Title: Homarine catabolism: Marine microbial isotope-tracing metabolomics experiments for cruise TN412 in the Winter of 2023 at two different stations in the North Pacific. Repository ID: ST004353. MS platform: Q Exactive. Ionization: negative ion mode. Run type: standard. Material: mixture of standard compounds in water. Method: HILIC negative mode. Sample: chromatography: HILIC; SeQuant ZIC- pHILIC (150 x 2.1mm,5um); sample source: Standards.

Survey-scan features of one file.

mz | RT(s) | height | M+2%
121.028 | 433 | 8.5e4 | -
220.009 | 433 | 7.3e4 | -
346.057 | 433 | 5.0e4 | -
83.043 | 434 | 5.0e4 | -
197.005 | 435 | 1.6e5 | -
61.036 | 435 | 7.7e4 | -
242.105 | 435 | 6.6e4 | -
226.074 | 437 | 5.0e4 | -
134.046 | 439 | 6.2e4 | -
103.029 | 439 | 6.0e4 | -
176.093 | 439 | 5.2e4 | -
185.046 | 439 | 4.9e4 | -
100.039 | 441 | 1.2e5 | -
151.039 | 441 | 6.2e4 | -
92.025 | 443 | 4.4e5 | -
228.932 | 444 | 8.5e4 | -
61.017 | 450 | 2.9e5 | -
188.939 | 450 | 9.4e4 | -
215.009 | 450 | 4.8e4 | -
61.001 | 451 | 4.3e5 | -
206.046 | 451 | 7.5e4 | -
180.958 | 451 | 6.5e4 | -
312.012 | 452 | 5.7e4 | -
161.046 | 453 | 1.9e5 | -
185.083 | 453 | 1.5e5 | -
158.046 | 453 | 1.3e5 | -
146.046 | 453 | 5.8e4 | -
215.093 | 453 | 5.3e4 | -
169.051 | 454 | 1.1e5 | -
218.105 | 454 | 8.4e4 | -
201.089 | 454 | 7.9e4 | -
155.036 | 454 | 7.8e4 | -
99.055 | 454 | 6.7e4 | -
165.041 | 454 | 6.5e4 | -
132.039 | 454 | 6.4e4 | -
129.045 | 454 | 6.1e4 | -
135.038 | 454 | 5.7e4 | -
151.070 | 454 | 5.6e4 | -
79.956 | 454 | 5.4e4 | -
199.170 | 454 | 5.2e4 | -
107.060 | 454 | 5.1e4 | -
111.038 | 454 | 4.9e4 | -
148.070 | 454 | 4.6e4 | -
147.056 | 456 | 6.2e4 | -
123.030 | 456 | 6.0e4 | -
100.003 | 456 | 5.7e4 | -
126.030 | 456 | 5.3e4 | -
210.078 | 458 | 1.6e5 | -
141.001 | 458 | 1.1e5 | -
115.050 | 458 | 8.8e4 | -
180.077 | 458 | 8.2e4 | -
172.051 | 458 | 5.4e4 | -
197.083 | 458 | 5.4e4 | -
257.116 | 458 | 5.2e4 | -
223.073 | 458 | 5.2e4 | -
179.093 | 458 | 5.2e4 | -
218.068 | 458 | 4.8e4 | -
107.024 | 459 | 4.5e5 | -
95.024 | 459 | 4.2e5 | -
96.056 | 459 | 3.7e5 | -
149.046 | 459 | 2.8e5 | -
97.040 | 459 | 2.6e5 | -
161.083 | 459 | 2.3e5 | -
99.019 | 459 | 2.1e5 | -
160.051 | 459 | 2.0e5 | -
125.035 | 459 | 1.9e5 | -
216.089 | 459 | 1.7e5 | -
104.024 | 459 | 1.4e5 | -
107.037 | 459 | 1.4e5 | -
110.043 | 459 | 1.4e5 | -
164.046 | 459 | 1.2e5 | -
72.992 | 459 | 8.9e4 | -
135.019 | 459 | 7.6e4 | -
115.014 | 459 | 6.0e4 | -
112.051 | 459 | 5.7e4 | -
162.030 | 459 | 5.6e4 | -
154.946 | 459 | 4.9e4 | -
61.027 | 460 | 7.3e4 | -
97.003 | 460 | 5.3e4 | -
80.024 | 460 | 4.7e4 | -
61.017 | 460 | 4.6e5 | -
61.036 | 461 | 7.2e4 | -
252.100 | 463 | 4.7e4 | -
131.060 | 465 | 5.4e4 | -
207.088 | 465 | 5.3e4 | -
257.116 | 465 | 5.0e4 | -
90.009 | 466 | 3.8e5 | -
89.013 | 466 | 2.3e5 | -
119.060 | 466 | 1.9e5 | -
160.070 | 466 | 8.1e4 | -
154.061 | 466 | 7.5e4 | -
251.105 | 466 | 6.0e4 | -
149.035 | 466 | 5.5e4 | -
182.046 | 466 | 4.9e4 | -
241.085 | 466 | 4.8e4 | -
223.074 | 466 | 4.7e4 | -
194.905 | 468 | 6.7e4 | -
176.046 | 468 | 5.9e4 | -
176.093 | 468 | 5.5e4 | -
73.016 | 468 | 5.3e4 | -
350.027 | 469 | 1.6e5 | -
177.041 | 469 | 6.0e4 | -
390.020 | 469 | 5.6e4 | -
153.030 | 469 | 5.1e4 | -
61.115 | 470 | 1.8e5 | -
184.007 | 470 | 5.0e4 | -
61.017 | 471 | 3.3e5 | -
87.008 | 471 | 5.2e4 | -
330.050 | 472 | 6.6e4 | -
284.268 | 472 | 6.3e4 | -
211.912 | 472 | 6.2e4 | -
117.038 | 474 | 1.0e5 | -
337.906 | 474 | 5.8e4 | -
154.947 | 474 | 4.7e4 | -
329.049 | 475 | 3.1e5 | -
162.030 | 477 | 4.7e4 | -
61.004 | 478 | 8.2e4 | -
201.089 | 480 | 5.8e4 | -
115.039 | 481 | 4.9e4 | -
116.071 | 483 | 1.6e5 | -
132.019 | 483 | 7.3e4 | -
211.073 | 483 | 6.7e4 | -
122.054 | 483 | 6.2e4 | -
180.077 | 483 | 5.8e4 | -
218.104 | 483 | 5.6e4 | -
189.089 | 483 | 5.5e4 | -
134.054 | 483 | 5.1e4 | -
111.019 | 484 | 1.8e5 | -
84.019 | 484 | 1.4e5 | -
213.089 | 484 | 1.3e5 | -
201.078 | 484 | 1.2e5 | -
117.020 | 484 | 8.7e4 | -
176.082 | 484 | 8.2e4 | -
224.094 | 484 | 6.0e4 | -
134.059 | 484 | 5.3e4 | -
205.073 | 484 | 5.3e4 | -
178.072 | 485 | 1.4e5 | -
150.030 | 485 | 9.5e4 | -
110.071 | 486 | 4.6e4 | -
101.023 | 487 | 1.3e5 | -
227.105 | 487 | 7.6e4 | -
119.048 | 487 | 7.0e4 | -
172.070 | 487 | 6.9e4 | -
187.098 | 487 | 4.7e4 | -
96.044 | 488 | 5.9e4 | -
199.062 | 488 | 5.9e4 | -
158.054 | 488 | 5.5e4 | -
108.032 | 488 | 4.7e4 | -
76.987 | 490 | 1.5e5 | -
288.072 | 490 | 1.1e5 | -
129.091 | 490 | 8.2e4 | -
139.062 | 491 | 5.7e4 | -
152.082 | 491 | 5.4e4 | -
207.088 | 491 | 5.3e4 | -
212.132 | 491 | 5.1e4 | -
61.001 | 492 | 3.8e5 | -
71.013 | 493 | 1.5e5 | -
350.072 | 493 | 7.5e4 | -
267.086 | 493 | 4.9e4 | -
101.023 | 494 | 2.1e5 | -
214.080 | 494 | 1.8e5 | -
61.003 | 494 | 1.4e5 | -
392.089 | 494 | 8.0e4 | -
306.070 | 494 | 6.4e4 | -
79.956 | 495 | 2.9e5 | -
106.980 | 495 | 2.3e5 | -
122.975 | 495 | 8.3e4 | -
284.268 | 495 | 5.5e4 | -
144.957 | 495 | 5.0e4 | -
272.972 | 496 | 1.6e5 | -
125.990 | 496 | 1.1e5 | -
146.972 | 496 | 9.8e4 | -
61.036 | 496 | 8.4e4 | -
418.103 | 497 | 2.6e5 | -
209.969 | 497 | 1.0e5 | -
164.971 | 497 | 6.8e4 | -
87.008 | 497 | 5.4e4 | -
336.080 | 498 | 6.2e4 | -
151.039 | 499 | 5.4e4 | -
204.964 | 499 | 5.1e4 | -
283.638 | 499 | 4.6e4 | -
151.050 | 502 | 6.3e4 | -
80.011 | 502 | 6.1e4 | -
132.039 | 502 | 5.3e4 | -
108.044 | 503 | 4.8e4 | -
142.050 | 505 | 1.3e5 | -
159.030 | 505 | 6.9e4 | -
355.099 | 508 | 5.1e4 | -
95.024 | 510 | 4.3e5 | -
108.019 | 510 | 3.1e5 | -
177.078 | 510 | 2.6e5 | -
69.008 | 510 | 2.2e5 | -
125.035 | 510 | 1.9e5 | -
161.046 | 510 | 1.6e5 | -
114.019 | 510 | 1.5e5 | -
76.987 | 510 | 1.4e5 | -
98.035 | 510 | 1.4e5 | -
84.019 | 510 | 1.3e5 | -
137.046 | 510 | 1.2e5 | -
166.062 | 510 | 1.0e5 | -
